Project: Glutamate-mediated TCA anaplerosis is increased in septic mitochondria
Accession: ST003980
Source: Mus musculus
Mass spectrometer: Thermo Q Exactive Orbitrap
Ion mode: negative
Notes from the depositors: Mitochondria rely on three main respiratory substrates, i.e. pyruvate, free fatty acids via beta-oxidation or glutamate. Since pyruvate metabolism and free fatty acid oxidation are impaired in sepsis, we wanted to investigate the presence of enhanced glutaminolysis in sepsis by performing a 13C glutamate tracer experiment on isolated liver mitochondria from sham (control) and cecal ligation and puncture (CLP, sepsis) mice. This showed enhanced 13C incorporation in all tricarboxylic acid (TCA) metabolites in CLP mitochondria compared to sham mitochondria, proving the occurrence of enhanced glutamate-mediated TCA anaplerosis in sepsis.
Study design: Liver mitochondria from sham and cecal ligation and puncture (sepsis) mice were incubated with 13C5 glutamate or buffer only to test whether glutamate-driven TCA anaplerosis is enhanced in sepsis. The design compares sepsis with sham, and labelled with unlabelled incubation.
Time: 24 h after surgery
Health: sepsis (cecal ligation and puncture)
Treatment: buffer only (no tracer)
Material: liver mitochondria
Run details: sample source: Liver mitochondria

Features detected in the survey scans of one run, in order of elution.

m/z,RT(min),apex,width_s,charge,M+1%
402.997,15.36,1.4e6,19,1,11
214.182,15.38,2.8e6,15,-,-
265.084,15.40,2.1e5,8,1,19
144.046,15.41,1.9e5,44,-,-
119.035,15.47,2.1e5,5,-,-
280.160,15.50,1.6e6,24,1,13
159.067,15.50,2.9e5,18,-,-
273.003,15.50,2.5e5,9,-,-
145.087,15.51,1.6e6,15,-,-
678.015,15.51,7.6e5,17,1,19
379.072,15.51,6.8e5,11,1,11
662.051,15.51,2.0e5,15,-,-
656.033,15.52,4.2e5,15,1,19
148.953,15.53,4.4e6,7,1,1
699.996,15.53,4.2e5,17,1,19
455.058,15.53,3.6e5,8,1,14
580.048,15.54,2.4e6,12,1,15
119.035,15.54,2.6e5,5,-,-
96.970,15.54,1.9e5,22,-,-
280.160,15.56,1.4e6,7,-,-
590.093,15.56,2.3e5,12,-,-
379.137,15.57,6.7e5,12,1,17
440.052,15.62,3.4e6,14,1,14
462.034,15.62,4.8e5,15,1,16
145.087,15.65,3.1e6,8,-,-
224.130,15.67,2.0e5,32,-,-
158.083,15.68,2.0e5,23,-,-
145.087,15.70,3.7e6,3,-,-
175.098,15.70,2.2e6,10,-,-
119.035,15.72,2.7e5,11,-,-
177.041,15.74,4.0e5,22,-,-
145.087,15.75,4.5e6,3,-,-
175.098,15.75,2.8e6,3,-,-
255.086,15.80,2.5e5,20,-,-
156.895,15.81,3.5e5,21,-,-
129.092,15.82,1.2e6,17,1,7
173.082,15.83,1.1e6,25,-,-
159.894,15.83,3.7e5,21,-,-
164.896,15.83,2.5e5,19,-,-
162.894,15.84,5.6e5,21,-,-
160.893,15.84,3.8e5,20,-,-
164.890,15.84,2.8e5,20,-,-
162.889,15.84,2.1e5,17,-,-
161.890,15.84,1.8e5,21,-,-
158.894,15.85,2.0e5,21,-,-
96.960,15.86,3.6e6,5,-,-
333.114,15.87,1.4e6,11,1,14
161.895,15.89,2.4e5,21,-,-
176.910,15.89,2.3e5,23,-,-
161.082,15.97,3.9e5,23,1,8
283.030,15.98,2.3e5,207,-,-
227.091,16.03,2.4e6,15,-,-
530.009,16.03,2.2e5,15,1,14
175.098,16.04,3.2e6,10,-,-
448.006,16.05,7.6e5,15,1,11
175.098,16.08,4.4e6,4,1,8
119.035,16.08,2.7e5,5,-,-
175.098,16.13,3.5e6,10,-,-
214.182,16.13,2.2e6,2,-,-
82.454,16.13,1.8e5,4,-,-
82.455,16.14,2.9e5,9,-,-
620.022,16.15,6.1e5,10,1,18
426.024,16.16,3.5e6,26,-,-
82.455,16.16,3.3e5,7,-,-
191.020,16.18,7.9e5,4,-,-
753.059,16.18,7.2e5,9,2,52
119.035,16.18,2.3e5,5,-,-
764.050,16.19,1.4e6,11,1,23
427.027,16.19,3.8e5,26,1,21
286.240,16.20,3.3e6,21,-,-
214.182,16.20,2.4e6,4,-,-
606.029,16.20,2.1e5,12,-,-
261.056,16.23,3.8e5,8,1,9
191.020,16.24,1.2e6,4,-,-
143.035,16.28,2.0e5,15,-,-
119.035,16.30,2.3e5,7,-,-
309.094,16.31,3.3e5,18,-,-
191.020,16.32,3.2e6,5,-,-
227.091,16.33,2.5e6,14,1,10
146.091,16.33,1.4e6,18,-,-
73.030,16.35,9.1e5,39,1,4
173.010,16.37,4.7e5,11,1,6
129.020,16.37,3.4e5,15,-,-
530.009,16.38,1.8e5,14,1,16
87.045,16.39,4.6e6,4,-,-
213.002,16.40,2.3e5,11,-,-
111.009,16.42,7.2e5,13,1,5
295.006,16.42,2.9e5,11,-,-
138.020,16.43,2.8e5,24,-,-
143.035,16.45,2.5e5,13,-,-
243.136,16.48,1.9e5,13,1,17
327.136,16.50,8.0e5,11,1,19
214.182,16.52,2.7e6,17,-,-
246.018,16.52,6.2e5,15,-,-
298.071,16.58,4.2e6,11,1,10
320.053,16.58,1.0e6,11,1,11
402.056,16.58,2.3e5,10,1,19
214.182,16.59,2.5e6,7,-,-
157.087,16.59,5.1e5,196,-,-
119.035,16.60,2.5e5,11,-,-
286.240,16.62,4.6e6,28,1,17
368.243,16.62,2.8e5,30,-,-
564.054,16.62,2.1e5,14,1,20
542.072,16.63,6.8e5,11,1,17
300.194,16.68,2.0e5,10,1,12
214.182,16.69,2.6e6,3,-,-
119.035,16.69,2.6e5,14,-,-
572.082,16.71,2.2e5,11,-,-
214.182,16.73,2.4e6,61,-,-
159.103,16.83,2.9e6,37,-,-
103.040,16.86,4.3e6,3,-,-
159.103,16.88,3.2e6,5,-,-
145.087,16.88,2.4e6,8,-,-
191.020,16.89,9.6e5,11,1,6
129.056,16.89,4.4e5,43,1,7
119.035,16.95,2.1e5,4,-,-
237.075,17.01,2.0e5,28,-,-
121.030,17.03,2.1e6,14,1,7
155.072,17.04,4.5e5,36,-,-
111.082,17.05,1.1e6,28,-,-
172.098,17.05,8.5e5,42,1,9
121.030,17.06,2.0e6,13,-,-
119.035,17.06,2.6e5,18,-,-
145.087,17.12,2.4e6,16,-,-
170.119,17.12,1.8e5,95,-,-
127.077,17.13,3.1e5,40,-,-
103.040,17.23,3.1e6,4,-,-
103.040,17.25,4.3e6,4,-,-
145.087,17.32,2.2e6,5,-,-
103.040,17.37,3.6e6,2,-,-
103.040,17.40,4.2e6,10,-,-
244.176,17.47,4.5e5,14,1,5
119.035,17.48,2.4e5,22,-,-
243.172,17.50,3.5e6,15,-,-
325.176,17.52,1.9e5,15,-,-
440.165,17.56,2.4e5,13,-,-
404.188,17.56,2.2e5,15,1,19
159.100,17.61,2.2e5,5,-,-
119.035,17.68,2.2e5,4,-,-
103.040,17.71,3.4e6,7,-,-
288.183,17.71,2.5e5,81,-,-
214.182,17.75,1.6e6,5,-,-
103.040,17.76,3.9e6,6,-,-
115.921,17.76,4.6e5,7,-,-
119.035,17.76,2.3e5,5,-,-
159.100,17.79,5.6e5,7,-,-
159.106,17.80,5.3e5,20,-,-
323.110,17.82,9.6e5,40,1,14
423.199,17.82,4.4e5,13,-,-
285.133,17.82,2.9e5,17,1,17
119.035,17.82,1.8e5,2,-,-
103.040,17.88,2.6e6,2,-,-
119.035,17.89,2.2e5,6,-,-
105.038,17.93,6.2e5,15,-,-
159.107,17.93,5.8e5,12,-,-
103.040,17.95,3.9e6,8,-,-
115.921,17.95,5.0e5,16,-,-
110.976,17.96,1.3e6,292,-,-
119.035,17.96,2.4e5,9,-,-
214.182,17.96,1.6e6,13,-,-
94.030,17.96,9.6e5,12,-,-
75.009,17.96,7.7e5,15,-,-
156.013,17.96,5.3e5,29,-,-
163.004,17.96,2.3e5,8,-,-
103.040,17.97,3.6e6,21,-,-
146.025,17.99,4.8e5,3,-,-
146.025,18.04,4.4e5,5,-,-
426.024,18.06,4.4e5,18,-,-
295.113,18.06,2.9e5,10,1,17
214.182,18.08,1.4e6,5,-,-
319.214,18.10,6.7e5,16,-,-
334.178,18.10,2.4e5,12,1,20
119.035,18.10,2.0e5,6,-,-
147.020,18.11,4.2e5,613,-,-
341.196,18.12,2.6e6,16,1,18
286.240,18.12,2.2e6,44,1,18
127.015,18.13,7.7e5,5,-,-
75.009,18.13,6.7e5,4,-,-
159.100,18.17,7.5e5,4,-,-
159.107,18.25,5.8e5,11,-,-
145.087,18.26,2.8e6,10,-,-
105.038,18.28,6.3e5,12,-,-
214.182,18.29,1.5e6,10,-,-
103.040,18.36,3.7e6,5,-,-
263.054,18.37,2.1e5,11,-,-
103.040,18.42,3.8e6,7,-,-
103.040,18.44,3.4e6,3,-,-
295.113,18.58,2.6e5,10,-,-
103.040,18.59,4.0e6,5,-,-
316.168,18.60,2.0e5,11,1,25
227.091,18.61,8.7e5,23,-,-
110.976,18.66,1.3e6,3,-,-
119.035,18.66,2.7e5,43,-,-
165.020,18.72,1.0e6,8,-,-
263.141,18.72,5.2e5,9,1,15
214.182,18.75,1.9e6,33,-,-
319.098,18.75,2.4e5,11,1,13
103.040,18.76,3.8e6,3,-,-
505.991,18.78,1.3e6,15,1,11
103.040,18.79,4.5e6,3,-,-
165.020,18.79,1.0e6,8,1,10
527.973,18.79,5.0e5,15,1,10
549.954,18.80,2.1e5,15,-,-
103.040,18.81,3.5e6,2,-,-
144.067,18.83,4.0e5,45,-,-
127.015,18.94,9.1e5,58,-,-
142.124,18.94,5.4e5,68,-,-
119.035,18.94,2.7e5,12,-,-
94.030,18.97,1.1e6,213,-,-
174.114,19.01,4.8e5,70,-,-
359.160,19.16,4.1e5,8,1,16
150.002,19.17,5.3e5,55,1,8
316.168,19.18,2.3e5,8,-,-
230.531,19.24,3.8e5,10,2,17
119.035,19.24,2.4e5,4,-,-
175.098,19.27,2.4e6,14,-,-
462.069,19.27,5.2e5,10,1,15
113.022,19.28,6.0e5,48,1,4
210.151,19.28,1.9e5,11,1,15
176.101,19.30,2.2e5,20,-,-
129.056,19.31,5.7e5,15,1,6
567.662,19.31,2.1e5,14,2,59
119.035,19.32,2.5e5,25,-,-
342.241,19.32,2.0e5,10,1,20
345.277,19.36,2.9e5,10,1,23
285.256,19.36,2.3e5,9,1,17
415.319,19.37,3.1e5,7,1,26
241.193,19.38,4.3e5,8,1,11
181.010,19.38,3.8e5,37,-,-
227.177,19.38,3.5e5,8,1,13
99.007,19.38,2.2e5,55,-,-
297.256,19.38,1.9e5,10,-,-
301.251,19.38,1.9e5,6,-,-
359.160,19.39,3.1e5,10,1,18
246.982,19.39,2.7e5,38,-,-
303.006,19.39,1.8e5,8,-,-
345.017,19.41,6.2e5,18,1,9
469.031,19.42,2.9e5,19,-,-
405.114,19.42,2.6e5,66,-,-
427.021,19.42,2.3e5,11,-,-
291.009,19.42,2.3e5,57,-,-
223.021,19.43,3.1e6,77,1,6
305.024,19.43,2.2e6,50,1,8
127.002,19.43,1.6e6,102,-,-
387.028,19.43,1.1e6,30,1,10
263.014,19.43,5.7e5,28,1,8
156.991,19.43,2.9e5,44,-,-
209.005,19.43,2.4e5,65,-,-
159.067,19.44,3.2e5,23,-,-
267.047,19.44,2.3e5,77,-,-
269.014,19.44,2.1e5,14,-,-
311.061,19.44,2.0e5,17,-,-
365.033,19.45,1.4e6,14,1,11
447.037,19.45,5.8e5,11,1,18
229.058,19.45,3.6e5,16,-,-
383.119,19.45,2.9e5,16,-,-
407.022,19.45,1.8e5,14,-,-
283.030,19.46,3.0e6,15,1,5
202.027,19.46,1.4e6,14,1,16
463.014,19.46,4.0e5,20,-,-
284.030,19.46,2.8e5,15,1,29
241.070,19.46,2.1e5,14,-,-
327.056,19.46,1.9e5,15,-,-
301.115,19.47,2.7e5,16,-,-
185.031,19.47,2.3e5,16,-,-
187.010,19.48,5.1e5,15,-,-
359.016,19.50,2.5e5,11,-,-
236.993,19.50,1.9e5,17,-,-
174.993,19.51,3.5e5,23,-,-
189.980,19.51,2.8e5,21,-,-
421.003,19.52,2.0e5,15,-,-
299.007,19.53,2.4e6,23,1,9
381.011,19.53,1.4e6,21,-,-
202.988,19.53,6.4e5,23,-,-
399.097,19.53,2.8e5,21,1,19
325.018,19.53,2.4e5,20,-,-
111.082,19.54,1.1e6,22,1,9
245.035,19.54,3.2e5,24,-,-
339.000,19.54,2.4e5,22,-,-
284.992,19.54,1.8e5,20,-,-
237.075,19.56,5.7e5,16,-,-
189.009,19.57,1.1e6,23,-,-
155.072,19.57,4.1e5,31,1,12
220.997,19.57,2.9e5,19,-,-
317.093,19.58,4.5e5,24,-,-
261.030,19.60,3.3e5,24,-,-
116.929,19.65,5.8e5,209,-,-
100.934,19.65,2.2e5,136,-,-
169.049,19.68,4.9e5,126,-,-
323.110,19.72,7.7e5,121,-,-
170.083,19.78,1.3e6,17,1,9
137.025,19.78,9.1e5,15,1,7
93.035,19.78,6.2e5,20,1,7
240.125,19.78,3.1e5,13,1,13
171.067,19.79,5.7e5,12,1,10
135.046,19.79,2.5e5,19,-,-
670.206,19.82,2.0e5,9,-,-
626.243,19.82,5.3e5,11,1,23
648.225,19.82,2.7e5,10,1,22
127.077,19.84,3.7e5,15,-,-
185.044,19.85,1.3e6,120,-,-
119.035,19.87,2.3e5,14,-,-
127.015,19.90,1.4e6,146,-,-
537.107,19.96,2.7e5,14,2,39
357.313,19.96,2.0e5,25,1,24
296.185,19.97,4.0e5,100,-,-
215.185,20.09,4.9e5,146,-,-
105.038,20.11,7.2e5,208,-,-
200.946,20.11,3.7e5,99,-,-
119.035,20.11,2.1e5,11,-,-
311.141,20.15,8.1e5,13,1,22
99.926,20.16,1.8e5,163,-,-
241.107,20.17,4.3e6,94,-,-
221.140,20.17,6.6e5,80,-,-
126.905,20.17,4.6e5,200,-,-
282.949,20.17,2.2e5,71,-,-
130.945,20.21,2.1e5,138,-,-
214.182,20.24,3.7e6,116,-,-
169.088,20.24,4.0e5,32,1,12
119.035,20.28,2.1e5,2,-,-
115.921,20.29,1.0e6,137,-,-
228.198,20.29,3.0e5,132,-,-
197.096,20.29,2.1e5,40,-,-
241.074,20.31,2.4e6,9,1,13
323.077,20.32,2.2e5,9,1,17
561.306,20.32,1.9e5,9,1,29
172.098,20.33,6.8e5,102,-,-
183.103,20.33,4.3e5,15,-,-
119.035,20.33,1.9e5,5,-,-
321.229,20.34,3.5e5,80,-,-
129.092,20.34,1.8e5,31,-,-
144.103,20.38,8.3e5,58,-,-
119.035,20.40,2.3e5,3,-,-
119.035,20.44,1.9e5,8,-,-
244.156,20.47,3.0e6,14,1,14
145.087,20.47,3.0e6,79,-,-
326.160,20.49,2.4e5,12,-,-
119.035,20.67,2.6e5,5,-,-
163.041,20.67,2.4e5,18,-,-
198.114,20.68,1.8e6,13,1,11
601.011,20.69,5.4e5,8,1,17
300.002,20.69,2.8e5,8,-,-
579.029,20.70,1.7e6,8,1,16
622.992,20.70,2.9e5,7,1,19
187.098,20.71,2.3e6,4,-,-
300.219,20.76,3.9e5,14,1,17
287.243,20.76,2.7e5,104,-,-
76.241,20.76,2.0e5,8,-,-
187.098,20.77,4.5e6,5,1,9
708.124,20.77,1.5e6,8,1,24
75.009,20.77,9.0e5,205,-,-
125.097,20.77,7.2e5,18,-,-
291.084,20.77,3.7e5,11,-,-
209.080,20.78,1.9e6,11,-,-
151.077,20.81,2.5e5,11,-,-
141.092,20.87,1.7e6,35,1,9
269.089,20.87,3.2e5,116,-,-
214.182,20.88,3.3e6,5,-,-
141.092,20.93,1.6e6,38,-,-
214.182,20.94,3.3e6,8,-,-
411.397,20.96,3.9e5,18,-,-
241.107,20.96,4.1e6,8,-,-
253.107,20.96,2.6e6,19,-,-
285.133,20.96,8.4e5,19,1,19
193.085,20.96,8.1e5,16,1,9
335.110,20.97,5.6e5,18,1,16
110.976,20.98,2.3e6,161,-,-
203.130,20.98,1.0e6,90,-,-
113.098,20.98,3.4e5,12,-,-
172.107,20.99,2.4e6,19,1,4
135.046,21.01,3.2e6,2,-,-
280.160,21.03,3.2e5,134,-,-
254.110,21.03,3.2e5,18,-,-
171.100,21.03,2.0e5,12,-,-
183.103,21.04,3.1e5,12,-,-
186.114,21.05,6.6e5,14,-,-
214.182,21.07,3.1e6,6,-,-
643.021,21.07,2.5e5,7,1,24
621.039,21.08,1.9e6,7,1,15
217.049,21.08,1.4e6,8,1,13
256.229,21.08,1.1e6,18,1,17
660.014,21.11,2.3e6,10,1,15
681.995,21.11,1.0e6,11,1,17
70.895,21.11,2.4e5,9,-,-
96.960,21.12,2.0e6,131,-,-
318.513,21.12,1.5e6,10,1,4
165.980,21.12,2.8e5,14,-,-
119.035,21.12,2.7e5,18,-,-
319.015,21.12,2.3e5,11,2,25
244.156,21.13,1.0e6,14,1,13
329.504,21.13,3.8e5,11,-,-
671.005,21.13,3.3e5,9,2,41
214.182,21.16,3.1e6,4,-,-
241.107,21.19,3.3e6,4,-,-
209.068,21.20,2.6e5,98,-,-
173.130,21.21,2.0e5,162,-,-
200.130,21.22,1.8e5,22,-,-
241.107,21.24,3.6e6,11,-,-
173.119,21.24,2.7e5,9,-,-
125.061,21.24,2.5e5,29,-,-
